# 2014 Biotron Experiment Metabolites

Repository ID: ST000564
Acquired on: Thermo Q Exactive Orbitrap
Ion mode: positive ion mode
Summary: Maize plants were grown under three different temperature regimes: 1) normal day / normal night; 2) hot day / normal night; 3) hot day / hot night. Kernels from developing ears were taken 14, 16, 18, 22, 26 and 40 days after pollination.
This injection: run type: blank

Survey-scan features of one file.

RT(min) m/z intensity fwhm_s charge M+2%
16.84 291.195 6.4e4 3 - -
16.84 179.070 4.5e4 2 - -
16.84 163.123 4.0e4 4 - -
16.85 87.092 7.0e4 22 - -
16.85 140.118 5.7e4 5 - -
16.85 119.082 1.3e5 20 - -
16.85 628.195 8.0e4 4 1 52
16.85 153.114 7.1e4 28 - -
16.85 156.077 5.4e4 15 - -
16.85 179.064 5.3e4 8 - -
16.85 105.031 5.0e4 22 - -
16.85 391.284 4.7e4 2 - -
16.85 80.949 4.0e4 4 - -
16.86 84.058 5.2e5 174 - -
16.86 84.045 1.3e5 9 - -
16.86 130.098 8.1e4 28 - -
16.86 114.128 7.0e4 15 - -
16.86 115.051 7.0e4 51 - -
16.86 105.111 6.9e4 17 - -
16.86 96.064 4.5e4 5 - -
16.86 407.250 6.6e4 10 - -
16.87 129.102 1.2e5 29 - -
16.87 801.619 8.4e4 62 - -
16.87 89.507 2.3e5 3 - -
16.87 771.608 7.9e4 42 - -
16.87 99.075 4.4e4 10 - -
16.87 217.105 4.1e4 2 - -
16.87 102.078 4.0e4 8 - -
16.88 844.654 3.1e5 28 - -
16.88 224.012 1.6e5 26 - -
16.88 166.109 1.2e5 35 - -
16.88 134.097 4.1e4 8 - -
16.89 83.069 2.8e5 19 - -
16.89 137.108 2.0e5 30 - -
16.89 162.103 1.3e5 24 - -
16.89 842.637 9.6e4 25 - -
16.89 146.071 7.1e4 13 - -
16.89 161.108 4.9e4 12 - -
16.89 89.507 1.9e5 2 - -
16.89 769.594 4.4e4 27 - -
